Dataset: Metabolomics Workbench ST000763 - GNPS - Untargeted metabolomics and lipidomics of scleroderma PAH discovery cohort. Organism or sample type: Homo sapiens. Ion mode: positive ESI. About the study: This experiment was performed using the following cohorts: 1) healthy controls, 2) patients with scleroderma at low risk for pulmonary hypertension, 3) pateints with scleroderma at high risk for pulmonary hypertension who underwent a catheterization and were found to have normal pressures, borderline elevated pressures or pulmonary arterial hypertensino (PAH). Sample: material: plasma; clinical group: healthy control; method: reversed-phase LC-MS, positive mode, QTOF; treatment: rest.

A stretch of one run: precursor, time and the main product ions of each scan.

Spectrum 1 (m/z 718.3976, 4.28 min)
100.1123 14
184.0717 11
464.3380 5
583.2520 3
603.5103 1
617.1700 3
620.4053 1
658.3200 2
700.5402 3
701.1941 3
718.3936 100

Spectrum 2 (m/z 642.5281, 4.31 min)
83.0863 1
88.1147 1
100.1124 15
152.1085 1
252.1892 1
355.2932 1
419.3032 1
467.3731 2
582.2877 4
625.4329 2
625.4695 3
625.4955 1
640.4680 1
642.5273 100

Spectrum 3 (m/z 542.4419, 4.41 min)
100.1121 31
209.0235 6
222.9839 7
225.0034 32
235.0274 17
253.0380 10
471.4196 10
477.2782 14
486.2772 10
507.3379 100
524.3613 9
525.3417 22
525.4537 16
542.4387 67

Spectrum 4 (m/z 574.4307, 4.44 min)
100.1117 2
185.1166 4
355.2848 32
385.2593 46
399.2809 2
413.2896 38
501.2577 4
525.3762 6
525.3929 2
538.3918 3
557.3158 8
557.3568 3
557.4011 2
574.4260 100

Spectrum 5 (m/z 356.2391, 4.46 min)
100.1146 10
162.9467 9
253.1436 7
255.1337 4
322.3132 10
338.3466 6
339.2627 3
339.3432 100
347.2373 11
356.2408 37

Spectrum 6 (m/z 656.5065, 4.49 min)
59.0648 3
100.1134 12
309.0480 4
314.2892 3
345.1556 3
371.2781 8
467.3752 6
501.2763 4
557.3535 7
591.3801 3
621.4157 4
639.3066 17
639.4352 10
656.4997 100

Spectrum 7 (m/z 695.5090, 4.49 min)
512.4409 19
580.5334 7
636.4327 25
695.5037 100

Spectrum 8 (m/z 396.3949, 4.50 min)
59.0631 94
101.1089 4
151.0470 5
235.1066 3
266.2194 6
309.1931 7
309.2254 9
336.1944 4
337.1863 4
338.3393 5
396.3900 100

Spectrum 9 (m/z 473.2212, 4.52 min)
147.0201 14
147.1170 4
165.0312 6
210.9912 4
229.0027 5
305.0331 7
361.0961 14
417.1574 100
473.2197 45

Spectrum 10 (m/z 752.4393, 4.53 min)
86.0966 2
132.1380 26
447.1705 3
653.3292 60
653.3656 2
750.1108 12
752.4420 100

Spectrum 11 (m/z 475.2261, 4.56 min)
147.0202 7
147.1172 3
148.0241 4
307.0364 3
361.0914 3
363.1018 6
417.1568 7
418.1631 24
419.1631 100
475.2255 62

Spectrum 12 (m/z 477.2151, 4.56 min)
159.0800 3
213.1626 4
215.1419 12
223.0512 18
243.1741 5
271.2049 17
279.1144 28
305.0320 18
335.1767 55
361.0964 38
417.1586 100
477.2160 6

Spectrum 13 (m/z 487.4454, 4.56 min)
59.0638 96
88.1098 11
88.1154 33
97.0760 51
133.1078 7
349.2442 11
404.2163 35
427.2633 81
469.3528 100

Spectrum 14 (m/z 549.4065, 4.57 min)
81.0740 3
119.0871 5
133.1021 3
135.1191 3
137.0983 3
157.0957 5
223.1479 3
377.0901 17
450.2748 17
469.3549 7
489.1020 10
489.2545 25
532.2629 10
549.4079 100

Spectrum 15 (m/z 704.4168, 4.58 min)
399.1511 4
605.3162 100
644.2931 22
704.4222 50

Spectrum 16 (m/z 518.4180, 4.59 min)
83.0899 7
100.1137 51
102.0910 2
361.1837 8
361.1999 2
417.1509 7
417.1711 3
417.2559 7
419.3171 8
473.3201 8
518.4183 100

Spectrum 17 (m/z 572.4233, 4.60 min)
100.1157 13
279.1144 5
305.1348 5
335.1790 11
361.0948 3
361.1873 11
383.2782 2
414.2678 2
417.1578 28
417.2526 7
417.2694 2
473.2266 4
473.3180 20
572.4244 100

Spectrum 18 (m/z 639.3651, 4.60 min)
223.0524 4
272.2095 3
279.1148 4
280.1180 3
335.1764 3
336.1808 5
453.1216 4
454.1259 7
509.1850 11
510.1876 28
565.2456 5
566.2496 27
621.3058 3
622.3105 100

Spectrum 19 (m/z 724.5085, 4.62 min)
100.1133 10
101.1150 6
102.1289 48
103.0876 5
103.1323 14
104.0710 5
184.0735 26
511.1907 5
621.3041 10
622.3105 34
623.3171 100
625.3124 4
667.1990 4
683.2321 89

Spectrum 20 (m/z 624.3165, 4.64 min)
223.0532 2
224.0554 2
280.1163 2
281.1202 2
336.1812 2
337.1846 2
455.1298 4
456.1304 3
510.1874 2
511.1910 10
512.1928 16
567.2518 5
568.2540 13
624.3178 100

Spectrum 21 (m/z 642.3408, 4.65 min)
511.1913 3
512.1924 10
513.1956 11
568.2548 6
569.2537 13
624.3197 6
625.3194 100
642.3481 16

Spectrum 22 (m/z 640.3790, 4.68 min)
223.0529 3
280.1192 3
336.1813 5
337.1841 4
454.1269 5
455.1299 7
510.1886 16
511.1916 26
566.2510 8
567.2542 28
622.3132 6
623.3148 100

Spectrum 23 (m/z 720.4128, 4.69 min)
55.0578 1
83.0875 3
100.1137 22
509.1837 2
565.2482 2
621.3087 28
718.1144 2
720.4119 100

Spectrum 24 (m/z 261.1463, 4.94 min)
54.9904 5
98.9753 100
99.9842 6
140.0058 38
141.0076 32
158.9951 45
159.0387 11
159.0734 15
160.0374 25
201.0247 17
201.0988 17
243.1453 9
244.1256 19

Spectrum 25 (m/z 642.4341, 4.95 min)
105.0711 10
385.2893 14
385.3435 4
505.3407 6
505.3578 4
513.1976 4
601.4323 8
625.3182 14
625.3387 3
625.3627 6
625.4122 100
642.4362 57

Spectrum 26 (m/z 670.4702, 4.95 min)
59.0618 4
60.0732 1
100.1119 5
119.0824 5
385.2943 7
519.3646 3
519.3839 5
533.3285 4
609.3347 4
625.3801 2
653.4520 6
653.4943 6
653.5187 4
670.4621 100

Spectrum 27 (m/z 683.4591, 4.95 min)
59.0622 5
59.0715 4
265.2710 3
272.2086 2
410.2593 3
511.1804 14
545.2847 5
563.2985 3
567.2650 11
622.3096 5
623.3058 31
623.3333 17
623.4268 24
683.4662 100

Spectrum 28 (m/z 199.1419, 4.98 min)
57.9369 7
70.9370 2
74.0985 7
98.9658 16
113.9878 6
115.0498 9
116.9459 4
139.0841 5
157.0745 7
157.0942 17
157.9750 50
158.0137 28
199.1437 100

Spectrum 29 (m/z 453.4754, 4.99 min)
59.0623 11
83.0850 10
88.1144 28
100.1133 89
197.1574 10
199.1392 8
284.2930 12
354.3721 51
366.1963 7
366.2462 18
366.3643 11
366.3729 16
418.2168 15
453.4777 100

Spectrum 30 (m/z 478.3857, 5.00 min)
71.0883 3
88.0764 25
88.1133 90
149.0248 4
297.1229 7
355.0507 6
383.3185 5
418.1501 8
433.3321 8
443.3902 3
478.3838 100
